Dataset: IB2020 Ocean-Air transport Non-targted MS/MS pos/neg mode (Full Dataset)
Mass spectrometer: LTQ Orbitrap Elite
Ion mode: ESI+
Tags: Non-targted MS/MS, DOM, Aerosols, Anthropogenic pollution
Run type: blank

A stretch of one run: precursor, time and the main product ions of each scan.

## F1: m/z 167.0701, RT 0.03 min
167.0715:100 149.0953:8 149.0591:14 149.0230:6 139.0748:14 139.0390:5 125.0590:10 123.0799:5 121.1009:5 121.0641:14 111.0438:5 107.0851:6 93.0697:4 79.0537:10

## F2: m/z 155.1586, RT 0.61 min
155.1585:100 121.0976:71 92.0600:28 91.0537:15

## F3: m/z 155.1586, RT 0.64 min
155.1584:100 121.0975:76 92.0599:28 91.0537:16

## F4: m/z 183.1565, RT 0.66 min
183.1578:8 177.9556:5 165.1461:100 165.0909:4 160.0131:15 159.9687:5 159.0123:4 155.9741:7 131.9741:5 123.0801:3 105.0330:24

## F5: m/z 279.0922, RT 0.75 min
279.0927:100 261.1822:2 261.1475:2 234.1349:3 219.0565:2 204.0426:1 199.8595:1 198.8202:1 185.9678:1 169.1126:1 163.1094:1 119.0850:1 80.9481:1 79.0120:1

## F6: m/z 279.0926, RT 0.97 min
279.0928:100 262.8080:1 261.1839:1 261.1476:1 234.1356:3 219.1001:1 219.0575:2 205.1239:1 204.0435:2 173.1322:1 150.9204:1 148.1168:1 111.8470:1 101.1034:1

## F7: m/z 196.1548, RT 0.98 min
192.9635:24 190.9841:100 178.1228:4 172.9922:30 172.9757:10 171.0122:26 162.8980:4 153.9979:10 150.1001:5 144.9975:10 130.9812:34 114.0914:10 95.1142:4 70.0697:4

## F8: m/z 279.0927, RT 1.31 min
279.0928:100 271.1709:1 261.1489:2 234.9754:1 233.1555:1 221.0814:1 219.1021:2 204.0433:2 171.9304:1 165.0900:1 147.9265:1 105.9213:1 64.0929:1 50.9666:1

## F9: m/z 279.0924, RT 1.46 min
279.0927:100 273.9213:1 261.1479:3 219.0558:2 204.0433:2 163.1109:2 159.1162:1 134.9467:1 90.8942:1 80.9478:2 76.9932:1 71.0686:1

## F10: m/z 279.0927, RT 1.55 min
279.0925:100 261.1461:2 253.2746:1 251.0790:1 234.1320:2 219.0558:3 204.0417:2 200.9630:1 189.0285:1 184.1257:1 172.0804:1 147.8722:1 117.8993:1 80.9472:2

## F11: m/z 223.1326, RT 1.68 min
223.1296:100 205.1586:11 205.1221:22 205.0847:16 195.0789:10 187.1107:9 177.1264:12 177.0903:16 165.0898:8 163.1107:15 163.0743:17 149.0947:7 146.8899:7 137.0586:7

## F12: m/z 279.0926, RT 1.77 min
279.0925:100 261.1462:3 219.0546:2 218.7726:1 204.0424:2 199.0531:1 197.8349:1 182.8496:1 178.9579:1 161.8656:1 127.1235:1 117.9005:1 73.9680:1 56.8942:1

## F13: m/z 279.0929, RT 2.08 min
279.0929:100 261.1471:3 233.1149:1 225.8827:1 216.8248:1 204.0427:2 203.9836:1 183.0066:1 161.9682:1 156.0095:1 145.1003:1 127.9959:1 80.9476:1 64.8926:1

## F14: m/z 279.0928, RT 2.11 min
279.0927:100 273.9727:1 273.9188:1 256.0474:1 234.1357:1 219.0564:2 188.1357:1 124.0859:1 119.0301:1 114.0385:1 111.0427:1 97.0646:1 88.8633:1 67.9785:1

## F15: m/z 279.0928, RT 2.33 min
279.0930:100 261.1492:2 234.1355:2 219.0574:3 204.0439:2 169.8207:1 149.8234:1 107.9820:1 81.9553:1 72.9992:1 72.9544:1 66.9731:1

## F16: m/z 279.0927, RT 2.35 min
279.0928:100 272.9669:1 261.1476:1 246.1422:1 225.2669:1 221.1516:1 219.0562:3 204.0429:3 195.0803:1 146.1077:1 138.1282:1 127.8542:1 92.0058:1 65.9554:1

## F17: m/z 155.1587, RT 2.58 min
155.1584:100 131.9737:5 121.0975:70 113.9631:3 92.0599:26 91.0536:16

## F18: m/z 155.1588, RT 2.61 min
155.1585:100 131.9737:3 121.0975:68 92.0599:26 91.0537:15

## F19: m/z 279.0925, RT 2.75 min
279.0924:100 273.9539:1 273.9201:2 219.0557:2 204.0424:5 124.0856:3 106.0735:1 92.9570:1 54.0140:1

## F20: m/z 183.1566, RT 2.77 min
166.1493:100 166.0938:4 160.9158:4 141.9773:4

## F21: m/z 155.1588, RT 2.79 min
155.1586:100 137.0592:3 131.9738:28 121.0976:69 113.9632:14 109.0642:5 108.9578:3 95.0488:2 92.0600:26 91.0537:15 90.9473:3

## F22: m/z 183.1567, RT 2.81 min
166.1494:100 160.9157:6

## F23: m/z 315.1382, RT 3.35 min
315.1381:60 193.1018:100 171.1201:28 149.1123:5 127.1301:7

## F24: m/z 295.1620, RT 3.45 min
295.1617:100 285.1994:2 277.1491:5 237.8614:2 237.1076:2 235.7718:2 233.0834:2 182.1205:2 173.1254:29 172.1232:26 171.1196:24

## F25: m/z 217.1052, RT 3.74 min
217.1033:100 199.1470:1 199.0735:2 189.1264:1 175.1107:1 175.0741:4 171.1157:2 171.0802:2 161.0956:2 161.0580:1 161.0241:1 147.0790:1 87.1201:1 60.0673:1

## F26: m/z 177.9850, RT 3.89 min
160.0744:48 154.9681:25 119.0850:100 119.0479:61 91.0537:65

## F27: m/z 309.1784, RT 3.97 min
309.1774:100 187.1411:34 186.1389:32 185.1353:27

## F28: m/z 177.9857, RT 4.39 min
160.0754:36 154.9687:62 119.0853:100 119.0487:100 91.0539:71 82.8915:32 81.9349:36 67.0267:32

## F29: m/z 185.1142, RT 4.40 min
185.1143:100 176.9476:1 172.2237:1 167.0701:2 143.0847:1 139.0750:2 129.0698:1 125.0593:2 111.1080:1 109.8650:1 102.9458:1 98.0884:1

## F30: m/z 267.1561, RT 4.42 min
267.1557:100 249.1846:6 249.1478:5 231.1382:9 225.1271:9 221.1185:7 217.7868:4 209.0781:7 136.0782:5 126.1659:4 110.0476:4 107.9838:4 101.8656:4 95.0854:5
